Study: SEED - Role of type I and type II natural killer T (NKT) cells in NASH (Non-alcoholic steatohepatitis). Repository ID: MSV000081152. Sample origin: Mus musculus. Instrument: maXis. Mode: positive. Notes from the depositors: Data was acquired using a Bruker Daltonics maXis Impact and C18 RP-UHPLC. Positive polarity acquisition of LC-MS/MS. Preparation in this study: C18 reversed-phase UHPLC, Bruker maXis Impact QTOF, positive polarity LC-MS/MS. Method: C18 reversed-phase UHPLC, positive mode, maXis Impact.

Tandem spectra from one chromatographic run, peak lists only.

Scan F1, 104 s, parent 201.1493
strong (>30%): 158.971 174.984 176.982 194.993
medium (5-30%): 86.098 140.961 148.978 150.976 156.976 184.969

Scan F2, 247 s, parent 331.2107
strong (>30%): 331.210
medium (5-30%): 329.195
weak (<5%): 120.083 131.050 156.073 159.117 312.259

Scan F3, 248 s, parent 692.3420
strong (>30%): 130.066 159.093 235.120
medium (5-30%): 86.097 160.096 187.146 260.198 331.153 345.104 458.187

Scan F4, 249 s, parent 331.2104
strong (>30%): 331.208
medium (5-30%): 105.070 159.093 329.193
weak (<5%): 95.085 103.057 174.076 260.921

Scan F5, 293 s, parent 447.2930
strong (>30%): 447.294
weak (<5%): 81.070 110.071 133.104 199.151 445.262

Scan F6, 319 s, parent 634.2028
strong (>30%): 536.235 537.238
medium (5-30%): 148.006 502.258 520.269 534.221 538.236 554.243
weak (<5%): 395.253 484.249

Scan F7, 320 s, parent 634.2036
strong (>30%): 536.237 537.240
medium (5-30%): 502.262 520.266 534.221 538.234 554.248
weak (<5%): 148.006 484.244 521.276

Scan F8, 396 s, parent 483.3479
strong (>30%): 483.347
medium (5-30%): 161.133 175.149 481.332
weak (<5%): 126.024

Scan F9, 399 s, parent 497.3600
strong (>30%): 495.309 497.361
medium (5-30%): 109.101 121.101 126.024 135.119 163.151 203.178 457.368 462.276

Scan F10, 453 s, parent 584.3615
strong (>30%): 561.346 562.353 579.358
medium (5-30%): 563.351 580.359
weak (<5%): 121.102 144.068 279.231 543.335

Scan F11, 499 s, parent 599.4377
strong (>30%): 337.206
medium (5-30%): 319.197 338.208 339.211 355.213
weak (<5%): 320.203

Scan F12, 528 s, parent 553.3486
strong (>30%): 550.633 553.346
medium (5-30%): 87.045 530.344 551.634
weak (<5%): 184.887

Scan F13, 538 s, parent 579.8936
strong (>30%): 87.045
medium (5-30%): 158.960 559.359 559.872

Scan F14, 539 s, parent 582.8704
strong (>30%): 582.875
medium (5-30%): 81.033 87.045 559.372 559.867

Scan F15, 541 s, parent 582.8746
strong (>30%): 582.874
medium (5-30%): 87.046 399.237 559.371 560.367

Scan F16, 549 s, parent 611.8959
strong (>30%): 611.894
medium (5-30%): 87.045 588.393 588.901
weak (<5%): 203.131 341.201 344.817 457.281 589.387

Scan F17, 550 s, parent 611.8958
strong (>30%): 611.895
medium (5-30%): 87.045 203.132 588.388 588.886
weak (<5%): 261.175 362.833 417.249 533.336 591.375

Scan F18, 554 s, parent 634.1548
strong (>30%): 634.157
medium (5-30%): 223.067 225.065 285.015 300.069 355.074 356.073 357.071 358.076 359.072

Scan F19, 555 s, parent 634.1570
strong (>30%): 634.154
medium (5-30%): 87.045 225.045 226.953 301.064 356.076 357.071 358.068 360.035 631.418

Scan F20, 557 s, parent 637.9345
strong (>30%): 87.046 226.954 617.413 635.152
medium (5-30%): 175.134 203.132 310.314 327.335 417.249 636.153

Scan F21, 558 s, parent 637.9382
strong (>30%): 87.045
medium (5-30%): 117.095 175.138 203.132 226.953 261.168 588.387 617.413 617.915 635.151

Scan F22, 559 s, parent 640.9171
strong (>30%): 87.045 640.917
medium (5-30%): 617.415 617.913
weak (<5%): 88.048 200.126 203.129 261.174 475.287 533.338

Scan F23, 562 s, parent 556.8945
strong (>30%): 90.979 115.077 157.124 240.919 429.295 536.363 536.864 553.344 553.848 554.369

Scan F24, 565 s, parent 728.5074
strong (>30%): 728.503
medium (5-30%): 87.046 117.095 393.302 621.421 666.495
weak (<5%): 725.192

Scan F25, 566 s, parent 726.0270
strong (>30%): 87.045 117.093 186.128 233.178 291.223 331.219 542.496

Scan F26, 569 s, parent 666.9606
strong (>30%): 87.045
medium (5-30%): 117.092 145.086 200.126 203.130 233.178 261.171 417.253 622.032 646.437

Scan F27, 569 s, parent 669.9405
strong (>30%): 669.940
medium (5-30%): 87.045 203.131 646.434 646.941
weak (<5%): 145.088 261.171 341.196 399.236 533.341

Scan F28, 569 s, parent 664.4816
strong (>30%): 87.046
medium (5-30%): 117.092 175.136 203.132 233.180 261.176 311.307 399.238 475.288 649.428

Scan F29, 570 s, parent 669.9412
strong (>30%): 669.940
medium (5-30%): 87.046 203.132 646.432
weak (<5%): 311.302 341.201 475.295 591.386 646.936 649.422

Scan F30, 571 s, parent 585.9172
strong (>30%): 99.082 157.125 158.969 184.891 322.876 371.248 565.394 582.374 582.873 583.380

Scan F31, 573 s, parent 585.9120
strong (>30%): 157.125 565.394 582.373 582.870
medium (5-30%): 158.969 565.891 583.384

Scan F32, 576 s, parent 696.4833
strong (>30%): 87.047
medium (5-30%): 87.028 117.091 158.967 175.137 200.124 203.133 226.956 675.958

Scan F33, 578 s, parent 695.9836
strong (>30%): 87.046
medium (5-30%): 88.048 117.094 145.090 175.137 203.129 226.958 417.254 675.455 675.961

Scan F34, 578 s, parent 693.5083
strong (>30%): 87.046
medium (5-30%): 117.092 145.089 203.133 229.146 261.175 319.216 359.212 417.246 691.486

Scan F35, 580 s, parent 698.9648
strong (>30%): 87.046 698.963
medium (5-30%): 203.133 675.460
weak (<5%): 88.049 145.088 200.127 341.196 475.301 675.964

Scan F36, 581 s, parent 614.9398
strong (>30%): 157.126 158.130 611.402 611.898
medium (5-30%): 175.137 215.168 226.963 353.232 594.404 612.399

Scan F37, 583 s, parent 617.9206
strong (>30%): 540.014 617.917
medium (5-30%): 157.127 331.956 393.979 455.994 476.003 477.996 558.025 615.592

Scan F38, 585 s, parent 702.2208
strong (>30%): 223.068 299.067 355.076 359.036 698.464 698.965 699.466
medium (5-30%): 285.016 356.077 357.075

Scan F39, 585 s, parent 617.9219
strong (>30%): 540.012 558.023 617.920
medium (5-30%): 157.125 393.980 413.985 455.998 476.004 477.995 615.589

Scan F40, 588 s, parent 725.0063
strong (>30%): 87.046 203.132
medium (5-30%): 117.093 145.089 175.139 261.175 341.200 417.257 704.482 704.987

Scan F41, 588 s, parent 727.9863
strong (>30%): 727.986
medium (5-30%): 87.046 203.132 724.827 725.160 725.500 725.831
weak (<5%): 145.088 704.482 704.985

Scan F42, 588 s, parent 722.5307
strong (>30%): 87.046 203.132
medium (5-30%): 117.094 145.089 175.136 200.126 233.177 261.176 341.198 417.253

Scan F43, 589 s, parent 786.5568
strong (>30%): 786.550
medium (5-30%): 87.046 117.092 175.136 186.131 226.955 233.181 291.217
weak (<5%): 157.123

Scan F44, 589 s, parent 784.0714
strong (>30%): 87.046 117.095 175.137 186.129 233.179 252.881 291.222 313.201 389.259 621.426

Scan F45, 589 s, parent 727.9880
strong (>30%): 87.046 727.986
medium (5-30%): 203.133 704.484 724.828 725.160 725.504 725.844
weak (<5%): 200.125 417.255

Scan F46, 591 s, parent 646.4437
strong (>30%): 646.439
medium (5-30%): 157.127 623.436 623.942
weak (<5%): 115.078 216.929 371.247

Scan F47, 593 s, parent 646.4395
strong (>30%): 646.442
medium (5-30%): 157.127 623.436 623.936
weak (<5%): 115.078 158.132 308.915 429.298 625.931

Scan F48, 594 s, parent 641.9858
strong (>30%): 157.126 640.424
medium (5-30%): 90.979 99.083 115.078 184.892 216.927 390.863 617.434 623.432

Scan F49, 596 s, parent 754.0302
strong (>30%): 87.046
medium (5-30%): 99.083 117.095 145.090 200.125 203.132 226.960 261.177 417.257 734.013

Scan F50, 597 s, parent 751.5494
strong (>30%): 87.046 203.132
medium (5-30%): 117.094 145.089 200.125 226.958 261.174 319.219 733.508 749.499

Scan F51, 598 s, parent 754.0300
strong (>30%): 87.046
medium (5-30%): 81.031 117.094 145.089 175.139 200.127 203.132 233.180 261.172 733.505

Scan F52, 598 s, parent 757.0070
strong (>30%): 757.009
medium (5-30%): 87.046 203.133
weak (<5%): 145.088 261.175 341.201 417.254 733.515 734.009 734.510

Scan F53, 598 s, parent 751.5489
strong (>30%): 87.046
medium (5-30%): 99.083 117.093 175.135 200.127 203.133 233.179 261.172 319.223 341.199

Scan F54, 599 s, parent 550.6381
strong (>30%): 550.638
weak (<5%): 87.049 298.352

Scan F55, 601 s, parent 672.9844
strong (>30%): 157.126 669.442 669.943 670.446
medium (5-30%): 87.047 215.167 444.777 646.949 670.939

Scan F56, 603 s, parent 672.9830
strong (>30%): 99.083 157.126 669.440 669.945 670.449
medium (5-30%): 117.093 206.145 352.843 371.248 670.940

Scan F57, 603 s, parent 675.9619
strong (>30%): 675.963
medium (5-30%): 157.127 652.455
weak (<5%): 87.046 90.980 99.082 200.954 429.284 561.810 652.958

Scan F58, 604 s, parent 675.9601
strong (>30%): 675.962
medium (5-30%): 157.126 652.455
weak (<5%): 87.046 215.170 444.782 445.789 652.961

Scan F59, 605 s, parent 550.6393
strong (>30%): 550.638
weak (<5%): 158.965

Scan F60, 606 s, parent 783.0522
strong (>30%): 87.046 203.133
medium (5-30%): 117.096 145.089 175.136 200.127 229.146 261.173 319.213 417.266

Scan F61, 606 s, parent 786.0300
strong (>30%): 786.029
medium (5-30%): 87.046 200.126 203.131
weak (<5%): 226.958 417.255 762.522 765.514 783.194 783.543

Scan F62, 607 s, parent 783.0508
strong (>30%): 87.046
medium (5-30%): 117.094 175.139 200.126 203.132 229.146 233.181 261.173 341.198 783.055

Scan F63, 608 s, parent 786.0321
strong (>30%): 786.030
medium (5-30%): 87.046 203.132
weak (<5%): 145.089 200.127 261.177 319.219 475.297 762.522 783.557

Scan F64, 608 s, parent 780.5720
strong (>30%): 87.046
medium (5-30%): 117.095 145.089 175.136 200.127 203.133 261.177 417.252 591.379 765.514

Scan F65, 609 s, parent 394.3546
strong (>30%): 394.355
medium (5-30%): 90.979 134.100 322.256 323.271
weak (<5%): 158.967 184.894 226.957

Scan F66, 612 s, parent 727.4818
strong (>30%): 724.826 725.159 725.508 725.845 727.486
medium (5-30%): 87.047 157.126 216.928 226.955 725.753

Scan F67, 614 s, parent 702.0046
strong (>30%): 99.080 157.125 158.968 681.473 698.462 698.965 699.469
medium (5-30%): 215.169 226.955 699.974

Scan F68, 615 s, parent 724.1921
strong (>30%): 87.047 99.085 117.093 157.127 226.956 447.301 525.359 679.468 721.489
medium (5-30%): 389.260

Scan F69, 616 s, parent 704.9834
strong (>30%): 704.984
medium (5-30%): 157.128 226.956 681.481 681.985
weak (<5%): 87.046 99.080 429.290 520.790

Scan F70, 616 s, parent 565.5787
strong (>30%): 282.286 310.317
medium (5-30%): 158.967 226.956 281.300 283.288 299.313 311.324 327.342 565.578

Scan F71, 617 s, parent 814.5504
strong (>30%): 814.549
medium (5-30%): 87.046 200.127 203.132
weak (<5%): 258.169 261.177 287.188 341.201 812.075 812.570

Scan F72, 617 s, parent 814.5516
strong (>30%): 814.551
medium (5-30%): 87.046 200.127 203.132
weak (<5%): 145.090 204.135 229.149 261.175 812.071 812.572

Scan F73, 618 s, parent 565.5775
strong (>30%): 282.285 299.315 310.316
medium (5-30%): 158.969 226.955 281.300 283.286 309.334 311.321 327.344

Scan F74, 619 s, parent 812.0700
strong (>30%): 87.046 203.132
medium (5-30%): 81.035 117.093 145.090 200.126 233.179 261.175 475.296 812.073

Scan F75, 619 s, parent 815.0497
strong (>30%): 815.052
medium (5-30%): 87.046 203.133
weak (<5%): 145.090 200.127 261.177 319.218 341.200 812.070 812.571

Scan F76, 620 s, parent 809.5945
strong (>30%): 87.046 203.132
medium (5-30%): 117.094 145.090 175.137 200.125 229.148 261.174 319.220 806.540

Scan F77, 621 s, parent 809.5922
strong (>30%): 87.046 203.133
medium (5-30%): 117.094 145.088 200.126 229.147 261.178 341.199 417.253 475.296

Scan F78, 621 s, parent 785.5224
strong (>30%): 785.527
medium (5-30%): 87.045 216.927 226.955 782.870 783.203 783.549
weak (<5%): 145.088 475.302 750.026

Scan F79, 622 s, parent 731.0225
strong (>30%): 157.126 226.957 727.485 727.986 728.492 728.990
medium (5-30%): 87.046 99.083 371.245 729.484

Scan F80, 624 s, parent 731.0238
strong (>30%): 157.126 727.483 727.986 728.484
medium (5-30%): 87.046 99.085 117.095 226.957 320.871 711.009

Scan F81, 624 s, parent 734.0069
strong (>30%): 734.005
medium (5-30%): 99.083 157.126 158.968 177.120 226.956 710.501
weak (<5%): 87.046 371.252 711.008

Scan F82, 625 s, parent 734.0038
strong (>30%): 734.005
medium (5-30%): 99.083 157.126 226.955
weak (<5%): 87.047 158.967 215.169 698.465 710.502 711.006

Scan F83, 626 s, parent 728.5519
strong (>30%): 157.127 725.508 725.843 726.175
medium (5-30%): 87.044 226.955 704.985 725.170 726.506 726.839

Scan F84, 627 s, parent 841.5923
strong (>30%): 87.046 203.132
medium (5-30%): 117.093 145.089 157.124 175.137 200.126 226.956 233.179 841.591

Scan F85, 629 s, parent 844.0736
strong (>30%): 844.074
medium (5-30%): 87.046 200.126 203.132
weak (<5%): 145.088 261.177 319.216 417.254 841.094 841.587

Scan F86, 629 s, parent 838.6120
strong (>30%): 87.046 203.132
medium (5-30%): 117.092 145.089 175.136 200.127 229.148 233.181 261.174 341.206

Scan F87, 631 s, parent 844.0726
strong (>30%): 844.071
medium (5-30%): 87.046 203.133
weak (<5%): 145.089 200.125 229.147 261.176 475.293 841.092 841.595

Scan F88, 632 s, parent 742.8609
strong (>30%): 87.047 203.132 226.955
medium (5-30%): 175.138 200.124 216.924 291.223 341.199 729.174 729.838

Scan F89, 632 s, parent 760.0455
strong (>30%): 157.125 226.960 756.506 757.008 757.509 758.009
medium (5-30%): 158.967 216.931 284.821 727.993

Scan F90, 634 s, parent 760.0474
strong (>30%): 157.126 226.957 756.505 757.008 757.510
medium (5-30%): 99.084 115.080 117.093 158.970 758.012

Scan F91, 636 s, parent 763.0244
strong (>30%): 763.026
medium (5-30%): 157.126 226.956
weak (<5%): 90.979 99.082 215.167 216.924 739.523 744.168 744.514

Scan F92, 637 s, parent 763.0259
strong (>30%): 763.024
medium (5-30%): 99.081 157.125 216.927 226.957 744.846
weak (<5%): 158.966 215.169 371.247 744.171

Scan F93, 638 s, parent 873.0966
strong (>30%): 873.094
medium (5-30%): 87.045 203.131 870.617
weak (<5%): 117.095 145.089 200.127 226.954 870.114 871.127

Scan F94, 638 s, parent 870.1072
strong (>30%): 87.046 203.131
medium (5-30%): 117.092 145.088 200.125 226.955 229.148 261.175 319.222 870.117

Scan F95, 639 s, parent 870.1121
strong (>30%): 87.046
medium (5-30%): 117.094 145.088 200.127 203.132 226.955 229.148 261.176 341.200 870.111

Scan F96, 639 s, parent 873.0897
strong (>30%): 873.093
medium (5-30%): 87.046 200.126 203.131 870.610
weak (<5%): 145.088 226.960 261.175 870.102 871.117

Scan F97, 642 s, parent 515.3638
strong (>30%): 515.359
medium (5-30%): 90.979 158.966 184.888 216.926 226.953 262.872 513.404

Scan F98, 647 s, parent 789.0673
strong (>30%): 157.125 226.955 785.525 786.025 786.524
medium (5-30%): 206.140 216.925 763.526 787.028 789.070

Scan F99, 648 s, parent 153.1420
strong (>30%): 153.142
medium (5-30%): 96.083 125.109
weak (<5%): 98.087 111.095

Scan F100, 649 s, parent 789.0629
strong (>30%): 157.126 226.955 785.525 786.026 786.530
medium (5-30%): 158.129 206.145 216.927 787.031 787.520

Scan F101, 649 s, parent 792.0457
strong (>30%): 792.048
medium (5-30%): 87.044 157.125 177.123 216.926 226.955
weak (<5%): 158.965 352.908 768.541 789.582

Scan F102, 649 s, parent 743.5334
strong (>30%): 87.045 117.094 216.927 409.274 467.315 496.341
medium (5-30%): 157.125 389.256 438.291 525.362

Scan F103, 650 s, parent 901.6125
strong (>30%): 901.612
medium (5-30%): 87.046 200.125 203.132 226.956 899.138 899.637
weak (<5%): 229.147 261.174 319.217

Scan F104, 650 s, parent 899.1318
strong (>30%): 87.046 203.132
medium (5-30%): 117.092 145.089 200.124 226.955 233.177 258.168 261.174 899.130

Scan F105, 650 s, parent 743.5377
strong (>30%): 87.046 175.136 203.131 226.957 409.268 438.299 447.294 467.315 679.466 737.511

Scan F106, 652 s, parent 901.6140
strong (>30%): 901.610
medium (5-30%): 87.046 200.127 203.133 899.136 899.634
weak (<5%): 226.956 255.157 261.176 417.251

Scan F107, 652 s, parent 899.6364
strong (>30%): 87.045 203.132
medium (5-30%): 117.092 145.089 200.128 226.956 233.183 261.176 417.250 899.633

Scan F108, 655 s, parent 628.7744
strong (>30%): 628.769
medium (5-30%): 90.972 158.968 218.925 226.955 389.273 409.277 616.484 625.923 626.413

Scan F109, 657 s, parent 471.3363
strong (>30%): 471.336
medium (5-30%): 200.962

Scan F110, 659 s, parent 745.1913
strong (>30%): 745.188
medium (5-30%): 87.048 175.136 216.929 226.956 389.252 467.315 496.335 505.334 525.360

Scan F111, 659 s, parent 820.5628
strong (>30%): 820.568
medium (5-30%): 157.125 158.969 177.121 215.167 216.928 226.950
weak (<5%): 235.166 764.187 817.535

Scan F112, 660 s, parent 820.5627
strong (>30%): 820.563
medium (5-30%): 157.127 216.924 226.954
weak (<5%): 203.130 763.500 763.846 797.562 818.087 818.591

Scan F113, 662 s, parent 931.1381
strong (>30%): 931.134
medium (5-30%): 87.046 200.126 203.132 226.956 309.284 928.651
weak (<5%): 283.269 928.151 929.160

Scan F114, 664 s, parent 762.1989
strong (>30%): 87.045 216.926 226.954
medium (5-30%): 117.093 158.969 200.125 203.130 218.924 261.177 759.511

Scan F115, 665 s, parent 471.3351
strong (>30%): 471.335
medium (5-30%): 132.987

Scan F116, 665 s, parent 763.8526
strong (>30%): 226.954 763.850
medium (5-30%): 87.046 117.092 158.968 200.123 203.134 216.929 229.148 399.244

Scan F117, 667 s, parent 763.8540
strong (>30%): 226.955 763.853
medium (5-30%): 87.046 90.978 158.966 200.124 203.133 216.925 258.170 744.508

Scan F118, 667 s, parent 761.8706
strong (>30%): 87.046 200.126 203.132 216.925 226.954 727.988
medium (5-30%): 81.031 117.094 218.925 258.169
